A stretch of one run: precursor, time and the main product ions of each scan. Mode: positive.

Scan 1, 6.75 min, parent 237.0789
104.0255,3909
105.0519,693
112.9784,292
123.1211,439
124.1656,201
135.0554,318
137.1641,644
159.1195,391
163.0874,286
171.1571,433
172.1636,334
177.1484,940
179.1273,1207
180.9886,648
191.0648,819
193.0177,406
195.0345,537
201.1345,762
207.8389,280
209.0809,1041
218.9647,10000
220.0975,506

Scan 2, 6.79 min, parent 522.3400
104.1068,3899
105.1101,1154
184.0733,10000
185.0770,3579
186.0777,2542
504.3355,1022
522.3459,1925

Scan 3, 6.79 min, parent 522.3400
184.0104,2512
185.0352,1069
186.0286,638
502.2884,400
503.2867,3242
504.2675,10000

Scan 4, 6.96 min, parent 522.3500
104.1068,4194
105.1101,1270
184.0733,10000
185.0770,4016
186.0777,2710
339.2792,204
461.2036,542
504.3353,1144
522.3460,2827

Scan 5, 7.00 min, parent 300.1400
109.0846,383
112.0457,238
165.0021,274
172.1436,544
182.0362,654
208.0601,364
213.2186,837
219.0783,314
226.0612,315
234.2973,253
241.2186,406
254.1740,3193
257.9990,237
259.1205,1654
268.3351,710
277.2660,503
280.1073,1165
282.2197,10000
283.2466,7412
284.0641,219

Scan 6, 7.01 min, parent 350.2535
115.0938,1440
117.0730,311
133.1044,836
135.0838,431
143.0888,1473
144.1205,219
171.1201,10000
218.1573,751
350.2538,932

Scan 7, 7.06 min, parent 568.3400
104.1069,703
146.9819,6836
184.0735,1162
341.0809,346
363.2898,2756
385.2715,1411
509.2638,10000
568.3377,2986

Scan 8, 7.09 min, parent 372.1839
159.1810,1112
161.0842,985
186.0945,2356
215.1147,949
229.1346,3769
230.2857,944
235.2450,1609
240.1166,912
242.2768,1598
243.1814,1789
259.2680,924
260.1986,1772
261.1638,989
268.2439,2202
283.1900,1463
290.1202,1391
311.1735,923
312.1005,7947
313.0601,2431
314.1138,1528
315.2486,940
330.1470,3146
331.2195,1881
337.3027,951
340.3307,949
353.2831,3921
354.2075,7976
355.2044,10000

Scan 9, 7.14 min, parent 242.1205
80.9239,1160
85.0913,414
91.1017,573
106.0379,460
108.1043,503
109.0906,414
110.0184,595
121.0774,408
128.1631,729
138.1130,437
139.0327,1030
142.1317,1089
145.0226,868
147.9904,1316
152.1016,482
153.0399,421
168.2091,550
169.1190,1070
177.1581,761
182.0921,10000
183.1084,2433
195.1777,546
196.1489,4084
199.9412,3940
206.1335,692
212.2241,1604
225.2805,7168
227.0544,1318

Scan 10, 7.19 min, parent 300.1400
84.0147,897
90.0674,1523
106.1170,1186
112.1000,576
128.1566,1484
147.1058,1494
155.0977,655
163.2022,1058
165.0063,3367
195.1504,1973
200.1621,472
203.1144,637
214.1646,651
226.1199,616
245.0328,1790
246.2213,593
253.8091,1588
255.1172,2280
258.9850,1136
264.3092,578
265.1966,429
268.3021,1770
269.1303,787
270.1331,1129
271.2392,2042
272.1123,2269
282.2086,5171
283.1644,10000

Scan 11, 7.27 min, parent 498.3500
104.1068,409
184.0735,10000
185.0771,4089
186.0779,3281
480.3347,336
498.3445,390

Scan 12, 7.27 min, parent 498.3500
183.9850,8887
185.0055,3960
186.0169,2698
478.2633,441
479.3059,2720
480.2590,10000

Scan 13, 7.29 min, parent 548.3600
104.1069,3816
105.1103,1117
184.0736,10000
185.0771,3599
186.0779,2266
530.3519,1024
548.3616,2118

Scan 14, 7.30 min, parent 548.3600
184.0326,2266
185.0271,795
185.9950,484
528.2764,384
529.3412,2656
530.3187,10000

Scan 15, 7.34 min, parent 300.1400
111.1096,640
144.1865,1771
161.0275,415
162.9766,638
168.0611,345
169.0233,740
182.1126,348
195.0125,401
202.1553,934
203.2343,1716
216.1604,1925
216.7879,313
222.2378,401
226.2765,568
240.0483,3167
243.0185,1300
251.2650,318
254.2207,2056
255.0680,707
256.1843,338
258.1473,953
258.9308,2524
265.0886,3398
266.1612,366
272.2302,626
282.2489,6299
283.2568,10000
283.9902,1035

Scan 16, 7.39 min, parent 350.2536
115.0938,1384
117.0731,324
133.1045,864
135.0838,459
143.0889,1434
144.1204,204
171.1201,10000
218.1573,806
350.2543,988

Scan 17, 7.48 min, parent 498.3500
104.1069,4172
105.1102,1318
184.0735,10000
185.0771,3601
186.0778,2482
479.3326,211
480.3353,1005
498.3459,2751

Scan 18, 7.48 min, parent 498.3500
104.0129,948
105.0255,450
183.9691,3538
184.9773,1373
185.9818,632
478.3256,529
479.2588,10000
480.2452,8906

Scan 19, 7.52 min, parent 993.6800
104.1069,5952
105.1103,1098
124.9999,249
184.0735,10000
185.0771,1975
186.0780,594
258.1106,284
478.3300,740
479.3332,1105
480.3358,700
496.3409,4114
497.3439,6299
498.3460,4124

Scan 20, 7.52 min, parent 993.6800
478.3113,1362
479.3121,1938
480.2918,1083
496.3411,7251
497.3064,10000
498.2949,6016
510.3300,483
511.3326,693
512.3365,434
599.3832,1396
600.4036,2537
601.4001,2229
934.6305,212

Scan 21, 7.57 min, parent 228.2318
86.1176,246
88.0730,4104
100.0293,471
102.0740,10000
106.1389,245
111.0765,1039
116.0859,2054
123.0903,1650
139.1332,1191
143.9541,801
168.0031,1581
175.2093,1420
181.1499,759
182.1974,266
183.1240,381
191.2434,930
192.0721,1285
193.1143,2460
210.0695,2578
211.0994,4084

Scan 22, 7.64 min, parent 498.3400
104.1069,4434
105.1102,1484
184.0734,10000
185.0770,4124
186.0778,2908
480.3354,1233
498.3458,3357

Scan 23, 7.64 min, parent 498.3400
104.0375,674
105.1330,242
184.0092,2267
185.0088,955
185.9783,697
478.3107,433
479.3013,2822
480.2639,10000

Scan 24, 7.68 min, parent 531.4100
104.1069,5435
105.1102,1569
184.0734,10000
185.0770,4072
186.0778,2847
513.3944,1685
531.4050,7222

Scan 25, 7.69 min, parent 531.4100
184.0031,2659
185.0153,1146
185.9879,549
511.3558,470
512.3785,4631
513.3516,10000

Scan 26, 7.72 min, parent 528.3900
93.9990,211
104.1068,4128
184.0733,10000
239.9596,203
309.7318,209
498.6972,281
510.3846,1040

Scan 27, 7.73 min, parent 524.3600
183.9701,2517
184.9785,1074
185.9995,500
504.3461,489
505.2840,3308
506.2576,10000

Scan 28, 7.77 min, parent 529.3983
183.9839,2367
184.9853,556
511.3308,1427
512.2965,10000

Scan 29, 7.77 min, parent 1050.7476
104.1070,5659
125.0000,271
184.0736,10000
258.1105,347
504.3459,966
511.3894,1019
522.3566,5483
529.4000,5566

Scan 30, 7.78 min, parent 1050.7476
504.2541,1575
511.3035,1621
522.2659,10000
523.2280,280
528.4087,347
529.2965,9878
536.2740,580
543.3028,616
625.3581,2551
632.3695,2418

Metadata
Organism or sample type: Homo sapiens
MS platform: LTQ Velos ETD
Method: LC-MS/MS lipidomics, positive mode
Material: blood plasma
Clinical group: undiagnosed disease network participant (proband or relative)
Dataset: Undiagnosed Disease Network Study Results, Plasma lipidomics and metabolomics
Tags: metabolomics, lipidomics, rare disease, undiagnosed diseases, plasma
